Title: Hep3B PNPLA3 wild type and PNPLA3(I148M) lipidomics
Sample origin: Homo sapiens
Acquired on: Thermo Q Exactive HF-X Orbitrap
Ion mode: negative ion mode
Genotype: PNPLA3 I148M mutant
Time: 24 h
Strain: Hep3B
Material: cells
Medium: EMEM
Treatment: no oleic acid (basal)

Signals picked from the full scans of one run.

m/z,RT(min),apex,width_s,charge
753.5771,17.05,3.4e4,22,-
992.6634,17.06,1.4e5,6,1
1095.8531,17.06,1.3e5,77,-
1060.6499,17.06,5.5e4,5,1
942.7257,17.06,4.8e4,5,-
826.6883,17.06,4.7e4,9,-
650.5171,17.06,4.6e4,52,-
840.6218,17.06,4.3e4,31,-
873.6775,17.08,2.1e5,6,1
848.6571,17.08,1.4e5,6,1
970.6674,17.08,8.6e4,7,1
685.5059,17.08,7.2e4,57,-
244.9005,17.08,6.4e4,50,-
1097.8596,17.08,5.2e4,21,-
659.4555,17.08,4.0e4,10,-
953.6941,17.09,2.3e5,15,1
771.6396,17.09,8.3e4,6,1
567.5360,17.09,6.3e4,18,-
588.8979,17.09,5.5e4,21,-
1479.8909,17.11,2.0e5,5,1
766.6182,17.11,1.9e5,6,1
698.6304,17.11,1.3e5,5,1
825.6871,17.11,8.5e4,11,-
736.5843,17.11,8.0e4,9,-
1365.8993,17.11,5.6e4,8,1
215.1286,17.11,3.7e4,19,-
882.7050,17.11,3.5e4,6,-
1021.6816,17.12,1.0e5,13,1
214.4965,17.12,9.2e4,7,-
937.5961,17.12,6.1e4,4,-
1075.8845,17.12,4.8e4,15,-
1009.7478,17.12,4.4e4,10,-
373.0501,17.12,3.6e4,32,-
868.6050,17.14,2.0e5,7,1
847.6893,17.14,1.1e5,10,-
936.5940,17.14,6.0e4,8,-
778.6094,17.14,5.9e4,5,-
983.7320,17.14,4.4e4,12,-
1089.6697,17.14,3.6e4,17,-
838.6336,17.15,3.9e4,7,-
861.5935,17.17,4.6e4,45,-
1141.8431,17.17,3.9e4,6,-
260.9161,17.17,3.7e4,26,-
1044.8565,17.17,3.6e4,32,-
920.6762,17.20,4.5e4,20,-
770.6086,17.20,4.2e4,5,-
720.5898,17.21,4.4e4,22,-
848.6950,17.21,4.4e4,7,-
736.6106,17.23,1.6e5,5,1
781.6087,17.23,9.0e4,33,-
723.6258,17.23,5.1e4,5,-
696.6078,17.23,4.1e4,4,-
690.6409,17.23,3.5e4,6,-
668.6206,17.24,2.0e5,5,1
820.6440,17.24,7.4e4,21,-
804.6320,17.24,5.1e4,6,-
895.6228,17.24,4.1e4,6,-
888.6701,17.27,1.8e5,33,1
914.6861,17.27,1.7e5,18,-
1132.6443,17.27,7.2e4,18,-
918.6181,17.29,1.7e5,5,1
894.6202,17.29,6.6e4,23,-
986.6049,17.29,6.2e4,4,-
867.0825,17.29,5.5e4,15,-
852.3951,17.29,4.9e4,12,-
821.6496,17.29,4.3e4,14,-
773.6421,17.29,3.8e4,50,-
329.2333,17.29,3.6e4,40,-
940.6253,17.29,3.5e4,8,-
595.3255,17.29,3.5e4,21,-
1063.6541,17.30,2.2e5,18,-
694.6343,17.30,1.2e5,5,1
863.7037,17.30,9.7e4,14,-
1199.6287,17.30,8.3e4,13,-
713.5379,17.30,7.1e4,37,-
710.6500,17.30,6.8e4,22,-
1011.6404,17.30,5.9e4,14,1
911.7060,17.30,5.6e4,16,-
859.2252,17.30,5.0e4,10,-
1065.6605,17.30,5.0e4,17,-
243.1600,17.30,4.2e4,53,-
876.6432,17.32,1.6e5,8,1
943.6525,17.32,9.0e4,16,-
1674.3814,17.32,8.6e4,12,1
778.6370,17.32,7.4e4,13,-
315.2538,17.32,4.2e4,26,-
870.7032,17.32,4.2e4,4,-
1743.3742,17.32,4.1e4,9,-
686.5087,17.32,3.9e4,23,-
979.6945,17.32,3.7e4,17,-
530.3095,17.32,3.4e4,33,-
989.6500,17.33,1.6e5,13,1
849.6622,17.33,1.3e5,15,-
1131.6407,17.33,1.2e5,15,-
1057.6371,17.33,1.2e5,14,1
1001.8418,17.33,1.2e5,5,1
915.6891,17.33,1.0e5,18,1
973.6709,17.33,9.7e4,14,1
1125.8492,17.33,8.4e4,6,1
770.5742,17.33,7.9e4,60,-
